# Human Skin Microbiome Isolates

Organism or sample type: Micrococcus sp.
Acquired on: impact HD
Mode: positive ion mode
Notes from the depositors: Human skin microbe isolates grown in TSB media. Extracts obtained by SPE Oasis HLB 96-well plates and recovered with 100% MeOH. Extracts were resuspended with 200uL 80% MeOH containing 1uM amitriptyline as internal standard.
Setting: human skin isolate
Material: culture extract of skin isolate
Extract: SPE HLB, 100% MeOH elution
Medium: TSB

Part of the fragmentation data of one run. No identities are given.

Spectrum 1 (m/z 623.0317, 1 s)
289.932 6
291.928 4
331.945 10
351.952 6
393.964 20
413.972 12
415.968 12
455.983 18
457.980 6
475.989 18
477.986 35
540.004 94
541.008 9
558.015 31
623.032 100

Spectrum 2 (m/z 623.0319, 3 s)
287.936 4
289.931 6
290.916 4
331.944 11
351.952 7
353.946 4
393.963 19
413.971 13
415.966 13
455.983 17
457.979 5
475.989 21
477.986 36
540.004 92
541.007 10
558.016 30
623.032 100

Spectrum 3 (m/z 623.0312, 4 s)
289.933 7
331.944 10
351.950 10
353.946 5
393.963 22
395.963 5
413.971 13
415.967 13
455.983 16
457.979 5
475.988 21
477.985 39
478.985 4
540.004 100
541.006 10
558.015 36
623.032 99

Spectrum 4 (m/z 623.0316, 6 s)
269.924 5
287.935 4
289.931 7
331.944 12
351.950 8
353.948 5
373.959 4
393.964 19
413.971 13
415.965 14
455.984 17
457.979 6
475.990 22
477.986 37
540.004 95
541.005 8
558.015 32
623.032 100

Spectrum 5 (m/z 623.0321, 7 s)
269.925 4
289.932 6
290.915 4
331.944 10
351.952 7
393.964 21
413.970 14
415.967 12
455.983 16
457.978 6
475.989 19
477.986 36
540.004 93
541.008 9
558.015 30
623.032 100

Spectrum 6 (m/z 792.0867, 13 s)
90.948 4
106.922 2
158.942 4
169.075 10
171.042 100
172.045 12
177.039 3
191.057 16
207.033 9
219.066 10
226.935 11
272.932 3
304.890 3
313.027 3
327.043 11
362.919 5
373.033 4
386.084 3
389.013 4
427.146 3
455.153 4
644.012 6
645.015 2

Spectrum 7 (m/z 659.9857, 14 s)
90.947 7
106.923 4
119.977 3
149.990 4
158.942 15
164.008 4
174.917 6
191.021 6
191.058 100
192.058 4
207.034 12
216.906 9
218.905 3
219.067 46
226.935 30
232.881 6
235.041 11
242.911 7
255.968 3
259.047 7
288.911 4
317.010 8
319.007 3
321.025 3
322.876 3
327.042 17
338.851 3
343.019 3
352.889 4
355.055 5
359.154 4
365.097 10
382.086 5
387.163 6
389.016 5
420.884 4

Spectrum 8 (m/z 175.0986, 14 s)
60.021 2
70.032 100
71.035 4
84.930 2
95.030 2
98.031 5
112.061 3
116.045 11
118.060 28
130.073 23
130.977 2
158.070 6
167.001 2
175.097 7

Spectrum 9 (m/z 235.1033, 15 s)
70.031 5
81.013 3
82.021 9
83.029 6
93.015 5
95.031 1
98.031 1
110.044 100
111.047 5
121.013 4
121.050 1
123.029 2
125.045 2
137.046 3
138.042 3
148.028 1
149.048 3
153.043 1
154.051 6
162.081 16
163.083 1
166.040 5
190.078 2
207.106 8
217.091 8
218.076 1
235.103 54

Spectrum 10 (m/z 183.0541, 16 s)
68.016 5
70.032 9
72.011 4
77.006 5
81.012 9
84.049 4
86.029 9
91.024 100
92.027 9
95.020 30
98.030 3
99.026 4
103.025 6
107.021 17
109.038 8
110.043 7
112.000 5
113.008 3
118.038 6
119.023 57
120.027 10
121.006 3
123.018 44
124.021 8
129.075 3
130.975 4
136.051 55
137.053 12
137.086 3
140.017 4
141.079 3
147.022 10
150.056 3
156.053 3
169.075 3
183.054 35

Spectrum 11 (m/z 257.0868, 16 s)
70.032 6
71.035 2
84.014 3
84.049 7
86.065 3
97.047 3
98.031 12
99.034 6
104.078 3
110.042 4
122.071 3
123.074 4
124.974 3
125.045 23
126.049 14
127.060 3
129.077 5
130.977 4
140.045 3
151.065 4
154.051 2
155.058 6
166.111 3
167.097 25
168.100 40
169.108 4
181.077 2
184.054 3
194.109 6
195.094 48
196.097 100
197.102 9
199.089 4
254.149 2
255.150 10
257.087 8

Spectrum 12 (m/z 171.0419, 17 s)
79.022 3
80.018 2
81.025 3
94.036 2
96.051 2
106.037 7
107.043 1
123.042 3
124.050 8
134.035 100
135.039 13
137.022 1
152.048 19
153.051 2
171.042 2

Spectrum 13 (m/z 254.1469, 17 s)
70.032 4
84.049 1
97.047 1
98.031 14
110.045 2
122.070 4
125.045 27
126.048 1
154.050 2
166.113 4
167.097 45
168.100 4
193.078 1
194.110 16
195.094 100
196.097 8
197.100 1
220.091 3
237.119 1
254.147 12

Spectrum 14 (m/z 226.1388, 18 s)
70.031 14
84.050 13
95.019 1
97.047 3
98.031 12
99.026 4
110.042 1
111.028 2
111.999 1
112.049 6
113.006 2
122.996 1
125.045 100
126.051 6
127.061 2
129.076 2
134.997 2
136.088 3
137.048 1
138.104 2
139.064 2
141.042 4
141.078 21
153.043 11
154.051 42
155.056 4
165.080 2
169.076 18
181.114 18
182.117 2
183.128 1
209.111 96
210.113 7
211.090 4
211.123 2
226.138 8

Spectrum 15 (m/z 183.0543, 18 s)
70.029 5
77.006 5
84.050 12
86.029 15
91.024 100
92.028 13
93.013 5
95.019 47
96.025 5
102.995 7
107.020 17
111.065 8
112.001 18
112.965 6
114.025 5
119.023 53
120.027 8
121.007 9
122.043 8
123.018 44
129.080 6
136.053 42
137.055 6
139.071 5
140.017 8
147.017 5
165.036 6
183.055 20

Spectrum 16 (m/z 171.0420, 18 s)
77.006 1
79.022 2
80.018 2
81.026 2
94.036 2
96.051 2
106.037 6
107.042 1
123.042 3
124.050 9
134.035 100
135.039 13
137.023 2
152.048 21
153.051 2
171.042 2

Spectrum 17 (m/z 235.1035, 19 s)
70.032 5
81.013 2
82.021 8
83.029 4
84.050 1
93.015 5
95.031 2
110.044 100
111.046 5
121.013 4
121.049 1
123.029 2
125.045 2
137.046 3
138.042 2
148.027 1
149.048 4
153.043 1
154.051 5
162.081 18
163.085 1
166.039 5
189.093 1
190.079 2
207.106 8
217.091 8
218.079 2
235.103 52

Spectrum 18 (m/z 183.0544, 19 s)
70.031 5
77.008 6
81.012 9
83.027 6
84.050 21
86.030 6
91.024 100
92.027 13
95.020 30
96.024 4
97.045 5
97.939 6
103.026 6
107.021 18
108.025 6
108.051 8
110.043 8
112.000 22
115.060 6
118.012 4
118.039 8
119.023 63
120.026 9
121.007 13
122.046 9
123.020 26
123.068 8
130.977 4
136.051 55
137.055 13
140.017 6
147.021 5
150.058 5
158.034 7
181.081 7
183.054 30

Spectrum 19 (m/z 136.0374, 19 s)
64.980 2
66.995 2
76.980 1
82.009 2
91.024 2
91.994 22
92.998 1
93.014 1
94.010 8
109.023 5
110.007 6
119.009 100
120.011 7
134.045 2
136.037 48

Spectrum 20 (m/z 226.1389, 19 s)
70.031 15
84.050 12
97.046 2
98.031 13
99.027 6
100.046 2
110.042 2
111.999 1
112.048 5
115.060 1
123.065 2
124.049 1
125.045 94
126.050 5
127.061 2
129.077 1
135.067 1
136.088 4
139.063 2
141.078 27
149.083 1
153.043 8
153.116 1
154.051 39
155.055 2
167.061 1
169.076 27
175.099 1
181.113 18
182.118 2
209.111 100
210.114 7
211.126 1
226.138 6

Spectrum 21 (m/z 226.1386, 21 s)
70.032 10
84.049 10
97.047 1
98.031 4
112.048 6
125.045 100
126.049 5
127.060 1
136.088 4
153.043 8
153.116 1
154.051 45
155.054 3
181.114 19
182.117 1
209.111 92
210.114 7
211.122 1
226.139 6

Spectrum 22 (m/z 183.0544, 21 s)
65.005 3
70.032 3
77.006 4
83.029 1
84.049 3
86.029 5
91.024 100
92.027 13
94.035 3
95.019 39
96.024 3
98.031 2
103.025 2
105.017 2
107.022 17
108.024 2
109.037 3
110.043 7
111.063 1
112.001 2
114.029 2
118.039 6
119.023 53
120.026 7
121.007 1
121.038 1
123.018 36
124.022 5
136.051 50
137.054 7
139.061 1
140.047 1
147.021 7
165.033 3

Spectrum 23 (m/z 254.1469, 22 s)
70.032 3
97.047 2
98.031 13
112.059 1
122.070 4
125.045 22
126.048 1
153.044 1
154.051 2
166.113 6
167.097 50
168.100 4
194.110 21
195.094 100
196.098 8
220.091 3
237.119 2
254.147 14

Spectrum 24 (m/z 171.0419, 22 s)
70.031 3
79.022 3
80.018 3
81.027 2
82.031 2
84.048 1
94.036 2
96.051 2
106.038 6
108.016 1
110.046 1
122.032 1
123.043 3
124.049 11
125.047 1
128.025 2
130.040 4
134.035 100
135.039 10
136.040 2
137.024 1
146.036 4
152.048 19
153.052 2
155.095 2
171.041 2

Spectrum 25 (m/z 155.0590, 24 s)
68.017 2
70.031 74
71.035 1
80.018 2
82.034 55
83.040 5
85.008 13
86.011 1
91.023 1
94.034 1
98.030 8
99.064 10
100.045 1
108.054 2
109.050 1
110.034 3
111.062 1
112.047 1
114.015 3
127.061 44
128.064 4
130.040 1
135.006 1
136.050 3
138.031 2
139.038 1
153.044 6
155.059 100

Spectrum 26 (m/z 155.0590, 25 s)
68.016 2
70.032 68
71.035 2
80.017 1
82.034 43
83.041 5
85.008 15
97.046 3
98.031 6
99.062 11
100.067 2
108.052 1
109.047 1
110.032 3
112.048 1
114.015 4
123.042 1
125.045 2
127.061 49
128.064 4
130.039 1
136.049 2
137.047 1
138.031 2
153.043 5
155.059 100

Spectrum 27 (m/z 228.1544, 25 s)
70.032 11
72.048 16
82.033 10
84.050 42
85.009 22
86.066 3
95.019 6
98.031 4
99.063 61
110.043 5
112.048 32
113.007 31
125.045 39
126.049 4
127.061 87
128.065 3
129.076 6
136.089 4
138.103 57
139.108 3
141.078 3
153.043 5
154.051 21
155.058 9
156.067 23
166.102 10
169.076 3
181.078 4
181.114 5
183.129 55
184.132 3
209.110 32
210.114 3
211.127 100
212.130 11
228.155 8

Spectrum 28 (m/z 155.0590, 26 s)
68.015 2
70.032 71
71.035 4
80.016 2
81.003 1
82.034 55
83.038 3
83.986 1
85.009 12
95.031 4
96.039 2
97.047 3
98.031 12
99.025 2
99.062 10
100.047 1
107.032 5
108.040 8
109.047 2
110.033 4
114.015 4
123.029 7
124.037 18
125.044 3
126.012 2
127.061 48
128.024 2
137.048 3
138.032 2
139.036 2
153.043 7
155.059 100

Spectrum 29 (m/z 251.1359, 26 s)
70.032 3
98.031 9
110.044 17
122.070 3
125.045 19
154.051 2
166.039 2
166.112 1
167.097 30
168.100 1
178.113 6
194.110 6
195.094 100
196.097 3
223.139 1
237.119 1
251.135 4

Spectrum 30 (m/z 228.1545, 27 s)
70.031 32
72.047 15
82.034 8
84.049 52
85.009 27
86.066 10
98.032 9
99.062 51
110.042 12
112.048 29
113.007 26
114.015 5
115.058 4
120.054 4
125.045 48
126.047 5
127.061 82
129.076 13
130.061 7
138.103 54
141.079 10
153.044 7
154.051 21
155.059 9
156.067 27
166.101 13
181.077 26
181.112 6
183.129 58
184.131 5
209.075 6
209.111 29
210.115 6
211.126 100
212.130 7
228.154 8

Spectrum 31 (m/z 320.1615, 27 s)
70.031 1
85.008 3
98.031 12
100.047 2
107.021 7
110.043 3
112.060 2
115.060 2
119.021 1
127.061 3
129.078 2
134.035 6
135.043 2
136.051 12
137.053 1
146.038 3
155.059 10
163.064 3
174.035 1
186.071 2
188.087 7
191.062 1
215.101 1
216.084 16
217.089 3
231.109 2
232.127 2
233.112 44
234.116 5
260.124 3
261.109 100
262.112 11
263.118 2
275.138 2
303.134 7
320.161 23

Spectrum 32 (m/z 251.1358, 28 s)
70.032 3
82.021 1
83.029 2
86.065 2
93.015 1
95.031 1
98.031 9
110.044 27
111.046 1
122.070 3
125.045 19
154.052 2
166.040 3
166.112 1
167.097 29
168.099 1
178.114 10
194.110 5
195.094 100
196.097 3
223.138 3
234.108 2
237.119 1
251.136 6

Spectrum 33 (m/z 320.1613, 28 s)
70.032 1
84.050 2
85.009 4
98.031 13
100.046 2
107.021 9
110.044 2
112.059 2
119.023 1
120.054 2
127.061 4
129.075 2
134.035 5
135.043 3
136.051 14
137.051 2
146.037 4
155.059 11
156.057 1
163.066 3
185.083 1
186.071 2
188.088 7
191.062 2
216.085 16
217.087 2
231.109 1
232.129 2
233.113 43
234.116 5
260.125 3
261.109 100
262.113 10
275.138 2
303.134 7
320.161 22

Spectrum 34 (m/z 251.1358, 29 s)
70.032 4
81.013 2
82.021 4
83.029 4
84.049 1
86.065 3
93.015 3
95.031 3
97.047 1
98.031 11
107.022 1
110.044 55
111.046 2
120.055 1
122.070 3
125.045 22
136.048 2
138.042 1
154.051 3
166.039 4
166.113 1
167.097 31
168.099 1
178.114 16
179.117 1
190.115 2
194.110 6
195.094 100
196.098 4
223.139 4
233.124 1
234.108 2
251.136 10

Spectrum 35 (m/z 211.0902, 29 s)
68.016 10
70.032 29
84.013 3
84.049 3
86.029 28
91.024 4
92.020 2
94.035 3
96.015 6
98.031 62
99.034 2
110.043 2
114.028 70
115.032 3
117.030 2
118.038 11
120.019 6
125.045 4
130.976 3
132.018 6
134.035 3
136.052 3
137.083 6
146.037 17
149.085 3
154.052 2
155.059 5
163.101 3
165.081 32
167.097 4
168.035 26
170.050 11
174.034 2
186.046 7
193.078 12
211.090 100

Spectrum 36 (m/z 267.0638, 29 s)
70.032 20
84.050 14
86.067 5
98.946 9
103.025 12
107.021 6
110.045 33
112.060 5
112.964 7
114.028 6
115.060 7
116.044 6
119.009 4
120.054 100
121.057 8
125.046 9
127.061 5
129.077 11
130.977 71
136.038 47
137.024 5
148.990 49
149.049 4
155.060 9
156.054 10
165.082 5
167.001 27
176.035 41
176.987 20
179.061 7
181.074 4
194.998 13
203.061 49
204.068 7
211.091 7
267.064 39

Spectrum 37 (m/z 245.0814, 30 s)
70.032 3
72.047 4
84.013 11
84.049 2
97.047 1
110.043 2
118.060 1
120.055 2
125.045 37
126.048 2
129.078 1
130.025 2
153.043 2
153.080 11
156.079 2
181.077 100
182.080 7
184.077 6
245.084 4

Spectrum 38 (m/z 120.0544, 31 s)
77.006 31
78.015 2
81.003 2
91.024 45
92.027 6
93.026 2
93.040 4
95.020 17
102.018 13
103.025 100
104.029 11
105.017 9
117.029 2
118.038 9
120.054 13

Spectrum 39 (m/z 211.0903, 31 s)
68.016 6
70.032 23
84.014 3
84.049 2
86.029 19
91.024 6
92.019 4
94.035 4
96.015 2
98.031 58
99.035 2
104.021 2
110.044 2
114.028 67
115.030 3
117.032 2
118.038 19
119.042 2
120.018 13
120.055 2
128.024 2
132.020 9
136.052 5
139.061 2
146.037 30
147.040 3
149.084 4
151.064 2
163.102 4
165.080 5
167.096 3
168.034 15
170.050 6
174.034 5
186.047 5
211.090 100

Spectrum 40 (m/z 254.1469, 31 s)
70.032 4
72.048 2
82.034 1
84.050 1
97.047 1
98.031 23
99.036 1
99.063 2
110.044 4
112.059 1
120.055 1
122.070 3
124.087 6
125.045 21
126.048 1
127.061 7
136.037 9
151.098 1
152.084 12
154.050 3
166.113 2
167.097 33
168.100 3
168.129 1
169.113 36
170.116 2
194.110 7
195.094 100
196.097 8
197.110 43
198.114 2
237.120 1
238.103 1
239.135 1
254.146 8
